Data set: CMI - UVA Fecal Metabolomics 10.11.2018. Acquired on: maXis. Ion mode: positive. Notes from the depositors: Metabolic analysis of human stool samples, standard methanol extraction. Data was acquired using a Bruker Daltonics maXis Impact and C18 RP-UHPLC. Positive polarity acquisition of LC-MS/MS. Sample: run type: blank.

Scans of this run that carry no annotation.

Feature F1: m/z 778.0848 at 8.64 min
- 106.028 (6)
- 123.044 (6)
- 151.008 (6)
- 164.957 (5)
- 166.074 (7)
- 175.989 (6)
- 195.110 (5)
- 228.914 (5)
- 243.946 (12)
- 245.938 (7)
- 246.923 (7)
- 247.915 (7)
- 248.052 (7)
- 248.916 (8)
- 325.984 (6)
- 337.945 (17)
- 355.073 (12)
- 359.020 (6)
- 372.107 (6)
- 423.793 (5)
- 433.929 (6)
- 441.306 (9)
- 449.805 (6)
- 449.965 (6)
- 541.964 (11)
- 561.976 (8)
- 579.983 (6)
- 581.981 (5)
- 693.992 (100)
- 694.986 (19)
- 696.005 (6)
- 735.981 (12)
- 736.052 (13)
- 737.031 (7)
- 775.688 (5)
- 778.091 (7)

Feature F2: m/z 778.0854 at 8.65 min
- 132.999 (3)
- 149.025 (3)
- 155.066 (3)
- 191.909 (3)
- 221.108 (3)
- 222.928 (3)
- 223.067 (5)
- 225.931 (7)
- 226.916 (3)
- 228.967 (3)
- 246.918 (5)
- 264.262 (3)
- 275.927 (4)
- 285.009 (6)
- 294.116 (3)
- 297.069 (5)
- 299.059 (6)
- 301.058 (4)
- 316.894 (3)
- 317.936 (7)
- 355.063 (5)
- 365.126 (4)
- 366.842 (3)
- 371.106 (4)
- 410.965 (3)
- 430.093 (3)
- 441.295 (4)
- 447.973 (4)
- 448.130 (3)
- 449.957 (8)
- 561.956 (4)
- 693.994 (100)
- 694.145 (3)
- 695.003 (13)
- 736.034 (22)
- 737.044 (7)

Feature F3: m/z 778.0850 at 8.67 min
- 164.963 (8)
- 165.941 (5)
- 181.082 (5)
- 193.998 (6)
- 205.922 (5)
- 211.169 (6)
- 218.925 (4)
- 226.074 (4)
- 233.978 (5)
- 243.939 (5)
- 248.039 (4)
- 281.055 (7)
- 290.994 (7)
- 297.270 (5)
- 297.929 (10)
- 312.310 (5)
- 352.121 (5)
- 355.071 (12)
- 365.133 (6)
- 371.100 (5)
- 429.081 (5)
- 429.950 (9)
- 441.301 (5)
- 449.961 (6)
- 471.238 (4)
- 500.961 (5)
- 541.966 (5)
- 542.956 (5)
- 561.972 (19)
- 584.550 (5)
- 693.992 (100)
- 694.992 (17)
- 695.980 (5)
- 736.033 (16)
- 737.041 (10)
- 778.086 (6)

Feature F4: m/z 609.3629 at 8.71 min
- 80.946 (6)
- 85.060 (5)
- 95.087 (6)
- 98.983 (6)
- 110.072 (7)
- 111.085 (9)
- 141.052 (8)
- 149.130 (8)
- 157.085 (6)
- 170.971 (6)
- 186.052 (5)
- 204.034 (6)
- 226.048 (5)
- 265.017 (6)
- 271.156 (6)
- 285.013 (5)
- 299.067 (5)
- 311.291 (7)
- 326.139 (5)
- 337.109 (9)
- 339.143 (6)
- 350.856 (5)
- 355.063 (8)
- 357.147 (5)
- 365.140 (8)
- 368.151 (5)
- 385.233 (6)
- 387.743 (5)
- 441.868 (8)
- 443.146 (8)
- 549.073 (7)
- 570.110 (7)
- 593.342 (6)
- 596.349 (7)
- 607.411 (6)
- 609.359 (100)

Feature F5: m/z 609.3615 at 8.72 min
- 96.925 (5)
- 98.104 (4)
- 121.065 (5)
- 156.974 (5)
- 170.043 (5)
- 182.024 (5)
- 183.061 (9)
- 195.060 (6)
- 209.083 (7)
- 213.149 (5)
- 229.179 (4)
- 232.129 (4)
- 239.759 (5)
- 255.236 (5)
- 265.244 (4)
- 271.114 (4)
- 271.146 (4)
- 295.206 (5)
- 299.064 (5)
- 353.924 (5)
- 355.069 (8)
- 372.117 (5)
- 424.733 (5)
- 441.298 (4)
- 445.926 (4)
- 483.103 (5)
- 495.342 (4)
- 497.233 (4)
- 522.539 (5)
- 543.934 (5)
- 570.127 (5)
- 602.002 (6)
- 606.429 (11)
- 606.525 (10)
- 607.284 (5)
- 609.361 (100)

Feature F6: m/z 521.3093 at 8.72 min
- 101.062 (6)
- 111.044 (5)
- 121.101 (4)
- 123.118 (5)
- 133.110 (5)
- 140.891 (5)
- 151.143 (5)
- 159.973 (5)
- 165.977 (4)
- 171.031 (4)
- 181.082 (4)
- 183.061 (4)
- 190.096 (4)
- 193.089 (5)
- 198.071 (5)
- 211.057 (6)
- 225.044 (7)
- 225.219 (4)
- 228.890 (4)
- 243.012 (4)
- 256.814 (5)
- 299.068 (6)
- 319.098 (4)
- 344.984 (4)
- 350.140 (4)
- 359.168 (6)
- 415.045 (5)
- 425.329 (5)
- 439.110 (4)
- 439.809 (6)
- 474.113 (6)
- 476.397 (7)
- 476.709 (4)
- 519.264 (4)
- 519.324 (4)
- 521.310 (100)

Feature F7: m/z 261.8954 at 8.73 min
- 80.943 (19)
- 104.946 (44)
- 109.067 (41)
- 109.103 (44)
- 115.966 (81)
- 116.971 (70)
- 118.969 (22)
- 134.075 (41)
- 138.921 (29)
- 146.069 (43)
- 154.892 (74)
- 155.108 (38)
- 158.960 (44)
- 165.909 (44)
- 201.127 (39)
- 205.079 (31)
- 215.893 (31)
- 219.989 (34)
- 229.051 (49)
- 230.863 (43)
- 231.877 (16)
- 233.896 (35)
- 233.917 (34)
- 234.280 (24)
- 234.863 (25)
- 234.906 (35)
- 251.891 (41)
- 255.906 (53)
- 257.903 (31)
- 259.912 (31)
- 260.199 (29)
- 260.291 (29)
- 261.895 (100)

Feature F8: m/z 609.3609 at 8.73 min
- 81.070 (5)
- 97.028 (6)
- 99.118 (4)
- 119.085 (5)
- 123.041 (11)
- 133.082 (6)
- 135.037 (7)
- 139.045 (5)
- 141.048 (7)
- 142.939 (5)
- 183.063 (5)
- 199.060 (9)
- 207.033 (10)
- 214.078 (6)
- 243.125 (5)
- 248.244 (6)
- 254.990 (5)
- 267.059 (6)
- 272.126 (6)
- 285.027 (8)
- 291.122 (5)
- 297.127 (6)
- 297.277 (5)
- 310.143 (7)
- 337.133 (6)
- 344.050 (5)
- 355.065 (12)
- 355.158 (6)
- 365.123 (5)
- 382.363 (5)
- 419.050 (5)
- 559.132 (5)
- 581.104 (5)
- 605.595 (8)
- 606.421 (7)
- 609.362 (100)

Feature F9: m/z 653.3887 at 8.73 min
- 93.072 (6)
- 111.042 (6)
- 116.058 (6)
- 117.089 (10)
- 131.069 (7)
- 137.061 (5)
- 152.033 (5)
- 155.071 (5)
- 167.046 (6)
- 175.137 (5)
- 181.087 (6)
- 205.219 (7)
- 219.009 (7)
- 264.268 (29)
- 272.906 (6)
- 272.960 (6)
- 273.197 (6)
- 313.159 (6)
- 321.204 (6)
- 337.108 (44)
- 338.120 (11)
- 340.114 (6)
- 341.174 (6)
- 358.347 (5)
- 379.245 (6)
- 409.822 (5)
- 411.376 (5)
- 415.365 (5)
- 430.073 (5)
- 537.262 (6)
- 539.030 (6)
- 567.802 (6)
- 632.635 (7)
- 650.441 (9)
- 651.483 (8)
- 653.386 (100)

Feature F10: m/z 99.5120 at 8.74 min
- 78.998 (21)
- 79.996 (5)
- 83.086 (3)
- 83.937 (4)
- 83.996 (3)
- 86.994 (5)
- 88.004 (47)
- 89.002 (18)
- 90.898 (3)
- 96.011 (4)
- 97.009 (100)
- 97.072 (2)
- 97.897 (4)
- 98.005 (38)

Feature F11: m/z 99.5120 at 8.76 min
- 76.934 (5)
- 78.999 (17)
- 83.996 (13)
- 87.001 (4)
- 88.002 (71)
- 89.002 (11)
- 91.079 (5)
- 93.004 (7)
- 94.000 (6)
- 97.009 (100)
- 97.065 (6)
- 98.006 (20)

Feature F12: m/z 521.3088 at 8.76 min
- 117.994 (9)
- 123.043 (10)
- 123.086 (9)
- 125.020 (12)
- 131.041 (10)
- 135.121 (17)
- 139.031 (11)
- 152.075 (11)
- 165.979 (10)
- 167.060 (12)
- 168.071 (13)
- 173.992 (10)
- 178.876 (12)
- 192.077 (14)
- 196.000 (9)
- 213.016 (9)
- 217.035 (9)
- 223.063 (16)
- 225.044 (38)
- 236.156 (9)
- 239.076 (11)
- 239.101 (9)
- 260.897 (12)
- 262.999 (12)
- 278.230 (10)
- 291.129 (13)
- 299.053 (9)
- 300.063 (14)
- 355.140 (10)
- 365.173 (13)
- 414.045 (10)
- 468.540 (12)
- 476.324 (13)
- 507.269 (12)
- 518.379 (10)
- 521.307 (100)

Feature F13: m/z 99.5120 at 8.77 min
- 78.997 (13)
- 79.999 (12)
- 81.007 (6)
- 82.064 (3)
- 87.003 (9)
- 88.003 (18)
- 88.097 (5)
- 89.002 (28)
- 92.952 (4)
- 97.009 (100)
- 98.007 (18)

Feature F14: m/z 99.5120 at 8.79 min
- 76.933 (3)
- 78.988 (4)
- 83.995 (3)
- 84.994 (4)
- 87.005 (8)
- 88.004 (23)
- 89.002 (10)
- 89.083 (4)
- 93.001 (4)
- 97.009 (100)
- 97.952 (2)
- 98.006 (19)

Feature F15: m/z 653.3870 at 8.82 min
- 97.060 (6)
- 99.042 (6)
- 101.003 (5)
- 110.099 (6)
- 127.082 (5)
- 140.045 (5)
- 170.051 (6)
- 182.895 (6)
- 190.901 (10)
- 199.144 (6)
- 201.154 (6)
- 207.061 (6)
- 215.137 (5)
- 222.137 (6)
- 227.120 (6)
- 264.268 (14)
- 265.275 (8)
- 271.116 (5)
- 282.282 (10)
- 295.155 (5)
- 310.334 (6)
- 318.992 (6)
- 324.327 (6)
- 337.102 (41)
- 415.203 (6)
- 418.363 (6)
- 444.814 (7)
- 447.297 (6)
- 450.989 (5)
- 505.330 (6)
- 552.180 (6)
- 632.629 (5)
- 632.666 (8)
- 634.648 (7)
- 635.551 (7)
- 653.395 (100)

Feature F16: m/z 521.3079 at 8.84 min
- 83.084 (4)
- 97.069 (5)
- 99.041 (4)
- 137.006 (3)
- 149.044 (10)
- 156.888 (3)
- 184.070 (3)
- 190.888 (3)
- 199.987 (5)
- 209.015 (3)
- 213.001 (3)
- 214.893 (4)
- 217.044 (6)
- 223.062 (12)
- 224.068 (4)
- 225.042 (9)
- 254.930 (5)
- 261.109 (4)
- 267.002 (3)
- 270.137 (4)
- 272.160 (3)
- 282.219 (2)
- 284.811 (5)
- 299.056 (7)
- 315.195 (2)
- 342.914 (4)
- 351.192 (4)
- 355.124 (4)
- 397.914 (4)
- 403.278 (3)
- 417.273 (2)
- 461.011 (3)
- 475.982 (2)
- 500.834 (3)
- 519.146 (4)
- 521.309 (100)

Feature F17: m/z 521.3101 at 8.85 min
- 75.024 (12)
- 123.079 (17)
- 147.064 (13)
- 149.042 (31)
- 154.870 (11)
- 155.035 (10)
- 168.979 (13)
- 170.058 (12)
- 181.020 (15)
- 183.064 (22)
- 190.901 (12)
- 199.093 (21)
- 225.040 (23)
- 227.023 (17)
- 231.796 (13)
- 239.926 (15)
- 246.849 (15)
- 249.141 (15)
- 252.183 (11)
- 268.992 (15)
- 270.320 (19)
- 273.157 (15)
- 280.880 (11)
- 282.276 (14)
- 283.051 (15)
- 291.836 (14)
- 299.053 (17)
- 330.088 (10)
- 338.876 (17)
- 415.044 (11)
- 449.218 (14)
- 459.695 (13)
- 496.701 (19)
- 505.350 (16)
- 518.385 (14)
- 521.308 (100)

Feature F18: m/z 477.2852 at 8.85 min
- 85.100 (9)
- 97.101 (9)
- 123.043 (9)
- 123.122 (8)
- 138.068 (10)
- 139.021 (10)
- 155.034 (7)
- 155.088 (11)
- 164.081 (9)
- 165.021 (8)
- 171.015 (8)
- 178.999 (9)
- 181.084 (11)
- 197.085 (8)
- 198.081 (8)
- 202.998 (10)
- 206.042 (10)
- 206.115 (11)
- 211.093 (9)
- 238.056 (9)
- 256.896 (8)
- 270.851 (8)
- 271.046 (9)
- 278.064 (10)
- 301.029 (14)
- 307.129 (10)
- 310.995 (9)
- 363.178 (19)
- 365.189 (16)
- 369.346 (9)
- 411.186 (9)
- 428.887 (10)
- 431.027 (10)
- 447.020 (11)
- 475.102 (10)
- 477.283 (100)

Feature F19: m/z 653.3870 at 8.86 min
- 81.030 (6)
- 90.975 (4)
- 97.063 (4)
- 101.100 (6)
- 108.087 (11)
- 111.044 (5)
- 112.048 (5)
- 115.965 (5)
- 116.067 (5)
- 117.091 (10)
- 125.075 (6)
- 138.061 (4)
- 151.141 (5)
- 157.101 (4)
- 158.986 (4)
- 180.876 (4)
- 201.078 (4)
- 209.924 (5)
- 211.017 (5)
- 243.047 (6)
- 243.083 (9)
- 264.272 (8)
- 265.256 (7)
- 284.294 (4)
- 337.104 (35)
- 338.114 (15)
- 388.244 (4)
- 404.972 (4)
- 466.801 (6)
- 496.264 (4)
- 582.293 (6)
- 588.621 (6)
- 612.871 (4)
- 632.615 (5)
- 633.631 (5)
- 653.388 (100)

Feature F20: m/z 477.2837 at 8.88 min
- 80.946 (6)
- 106.042 (7)
- 115.073 (10)
- 123.041 (5)
- 126.027 (6)
- 159.009 (5)
- 172.864 (5)
- 176.916 (7)
- 183.033 (8)
- 184.072 (11)
- 228.970 (9)
- 245.921 (6)
- 251.910 (7)
- 253.042 (7)
- 285.138 (6)
- 297.923 (9)
- 306.889 (8)
- 309.100 (8)
- 311.143 (6)
- 333.830 (6)
- 354.762 (10)
- 363.174 (10)
- 413.311 (6)
- 413.982 (9)
- 417.335 (9)
- 427.108 (9)
- 427.360 (5)
- 432.130 (6)
- 437.430 (8)
- 439.245 (6)
- 443.812 (5)
- 459.261 (6)
- 463.292 (6)
- 474.351 (12)
- 475.291 (11)
- 477.289 (100)

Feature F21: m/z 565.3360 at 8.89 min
- 93.068 (3)
- 95.046 (4)
- 97.067 (5)
- 117.066 (3)
- 119.020 (3)
- 120.957 (3)
- 130.974 (3)
- 133.085 (3)
- 139.155 (3)
- 176.971 (4)
- 177.090 (4)
- 177.123 (4)
- 193.157 (3)
- 195.104 (5)
- 219.098 (3)
- 241.221 (3)
- 257.911 (5)
- 262.224 (3)
- 265.251 (8)
- 281.295 (6)
- 282.295 (5)
- 299.306 (5)
- 309.324 (6)
- 310.310 (15)
- 327.337 (9)
- 331.142 (3)
- 357.043 (4)
- 380.750 (4)
- 395.043 (3)
- 404.831 (3)
- 425.006 (4)
- 441.181 (4)
- 491.374 (3)
- 563.323 (3)
- 563.400 (6)
- 565.336 (100)

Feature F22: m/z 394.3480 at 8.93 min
- 81.074 (6)
- 94.073 (7)
- 97.065 (5)
- 111.115 (8)
- 115.054 (5)
- 122.974 (9)
- 127.080 (12)
- 133.974 (5)
- 134.098 (21)
- 135.098 (15)
- 139.076 (4)
- 146.994 (7)
- 158.009 (4)
- 163.152 (8)
- 167.064 (7)
- 191.183 (7)
- 191.898 (8)
- 205.088 (8)
- 223.997 (5)
- 236.138 (9)
- 250.156 (5)
- 251.154 (7)
- 251.173 (10)
- 276.287 (5)
- 285.178 (5)
- 301.015 (4)
- 313.206 (6)
- 322.256 (19)
- 322.318 (5)
- 323.261 (8)
- 324.264 (4)
- 331.848 (4)
- 348.906 (5)
- 361.005 (5)
- 394.351 (100)

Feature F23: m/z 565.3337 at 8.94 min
- 81.068 (9)
- 99.042 (4)
- 111.120 (3)
- 121.952 (3)
- 123.117 (4)
- 133.088 (7)
- 133.974 (4)
- 140.067 (3)
- 145.098 (4)
- 149.086 (5)
- 157.121 (4)
- 190.909 (4)
- 202.040 (4)
- 223.090 (4)
- 249.051 (4)
- 250.882 (3)
- 263.937 (4)
- 271.156 (3)
- 282.283 (18)
- 288.849 (4)
- 299.319 (4)
- 308.299 (3)
- 310.310 (16)
- 317.165 (3)
- 327.276 (4)
- 345.999 (4)
- 479.268 (4)
- 493.215 (4)
- 496.337 (4)
- 504.058 (3)
- 526.630 (4)
- 530.474 (3)
- 546.475 (4)
- 563.420 (5)
- 563.469 (3)
- 565.339 (100)

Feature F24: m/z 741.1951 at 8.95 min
- 91.058 (10)
- 147.065 (18)
- 149.045 (18)
- 150.048 (9)
- 167.055 (32)
- 207.034 (8)
- 208.035 (6)
- 221.088 (8)
- 225.043 (21)
- 239.098 (21)
- 240.098 (8)
- 249.988 (8)
- 250.992 (6)
- 265.022 (7)
- 266.020 (6)
- 267.002 (5)
- 281.051 (34)
- 282.055 (8)
- 295.105 (7)
- 299.063 (100)
- 300.062 (14)
- 301.069 (6)
- 324.989 (9)
- 326.967 (6)
- 342.994 (5)
- 344.977 (23)
- 355.069 (12)
- 356.068 (7)
- 359.029 (31)
- 360.028 (6)
- 415.037 (13)
- 416.041 (13)
- 429.091 (22)
- 430.101 (6)
- 431.081 (7)
- 503.107 (20)

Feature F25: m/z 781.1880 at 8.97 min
- 147.068 (7)
- 149.043 (16)
- 207.034 (14)
- 208.035 (7)
- 209.025 (8)
- 223.064 (10)
- 225.042 (10)
- 225.933 (6)
- 226.043 (7)
- 243.943 (9)
- 245.940 (11)
- 246.924 (7)
- 267.004 (12)
- 267.999 (12)
- 268.979 (6)
- 281.044 (7)
- 285.012 (23)
- 286.005 (10)
- 297.088 (6)
- 299.061 (25)
- 300.064 (17)
- 355.073 (17)
- 356.071 (13)
- 357.062 (6)
- 358.072 (9)
- 371.104 (19)
- 372.108 (6)
- 373.100 (20)
- 430.090 (10)
- 446.121 (7)
- 447.122 (8)
- 449.961 (7)
- 693.995 (69)
- 694.995 (10)
- 736.035 (15)
- 781.190 (100)

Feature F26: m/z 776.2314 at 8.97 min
- 149.044 (25)
- 167.058 (30)
- 190.901 (11)
- 207.034 (32)
- 208.039 (17)
- 209.012 (23)
- 223.063 (55)
- 225.042 (94)
- 225.930 (12)
- 239.097 (13)
- 265.020 (16)
- 267.000 (65)
- 267.998 (12)
- 268.978 (20)
- 281.052 (57)
- 282.054 (13)
- 285.009 (35)
- 287.008 (14)
- 297.083 (23)
- 299.064 (87)
- 300.062 (23)
- 341.021 (17)
- 355.074 (62)
- 356.074 (21)
- 357.068 (10)
- 359.029 (37)
- 360.033 (11)
- 371.105 (100)
- 372.103 (52)
- 373.099 (16)
- 429.091 (37)
- 445.125 (29)
- 446.122 (15)
- 503.112 (24)
- 693.995 (72)
- 736.034 (20)

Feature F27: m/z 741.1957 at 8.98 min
- 91.057 (4)
- 147.066 (14)
- 149.044 (26)
- 167.056 (24)
- 207.032 (9)
- 221.086 (8)
- 225.045 (22)
- 226.044 (6)
- 239.095 (26)
- 240.094 (5)
- 266.999 (7)
- 281.052 (25)
- 282.052 (8)
- 283.031 (6)
- 285.009 (6)
- 295.102 (5)
- 299.063 (100)
- 300.063 (24)
- 301.061 (13)
- 302.061 (5)
- 326.966 (5)
- 341.018 (7)
- 344.976 (13)
- 355.070 (22)
- 356.072 (9)
- 359.030 (34)
- 360.030 (10)
- 361.027 (7)
- 415.036 (27)
- 416.040 (7)
- 429.091 (26)
- 430.088 (10)
- 431.090 (6)
- 503.107 (16)
- 504.109 (8)
- 505.105 (6)

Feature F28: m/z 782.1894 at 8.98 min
- 155.980 (4)
- 207.035 (5)
- 223.065 (5)
- 224.064 (6)
- 225.043 (8)
- 225.069 (5)
- 226.043 (5)
- 246.917 (4)
- 268.005 (4)
- 283.044 (7)
- 285.013 (7)
- 286.015 (5)
- 287.008 (6)
- 297.082 (9)
- 299.061 (10)
- 300.066 (10)
- 301.059 (10)
- 355.066 (6)
- 356.079 (5)
- 357.070 (11)
- 359.032 (10)
- 361.027 (4)
- 371.104 (15)
- 372.103 (8)
- 373.103 (10)
- 374.095 (8)
- 430.089 (6)
- 431.085 (4)
- 447.118 (5)
- 448.124 (6)
- 561.973 (5)
- 693.993 (32)
- 694.994 (11)
- 696.001 (6)
- 736.034 (5)
- 782.190 (100)

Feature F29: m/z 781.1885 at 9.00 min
- 149.047 (8)
- 167.054 (6)
- 207.032 (11)
- 208.035 (6)
- 223.064 (21)
- 224.067 (11)
- 225.044 (21)
- 226.043 (13)
- 267.000 (8)
- 281.052 (13)
- 282.054 (6)
- 283.044 (9)
- 285.012 (16)
- 286.010 (9)
- 287.006 (5)
- 298.082 (5)
- 299.065 (30)
- 300.065 (13)
- 301.061 (6)
- 355.071 (20)
- 356.072 (16)
- 357.069 (19)
- 359.030 (12)
- 361.028 (7)
- 371.103 (29)
- 372.109 (18)
- 373.099 (24)
- 374.105 (6)
- 429.094 (6)
- 431.093 (11)
- 446.124 (6)
- 504.109 (5)
- 693.996 (39)
- 695.000 (7)
- 736.041 (10)
- 781.193 (100)

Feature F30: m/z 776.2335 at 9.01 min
- 149.046 (13)
- 167.056 (11)
- 207.032 (15)
- 223.064 (45)
- 224.065 (10)
- 225.043 (36)
- 267.004 (28)
- 268.981 (8)
- 281.051 (12)
- 282.052 (10)
- 283.034 (6)
- 285.010 (26)
- 286.008 (6)
- 297.083 (20)
- 298.084 (9)
- 299.063 (54)
- 300.064 (15)
- 355.071 (67)
- 356.072 (24)
- 357.070 (15)
- 359.031 (20)
- 360.033 (9)
- 371.102 (100)
- 372.104 (31)
- 373.098 (22)
- 429.091 (43)
- 430.093 (18)
- 431.092 (10)
- 445.121 (40)
- 446.122 (15)
- 447.125 (7)
- 503.109 (10)
- 504.108 (9)
- 693.991 (60)
- 694.989 (6)
- 736.035 (11)
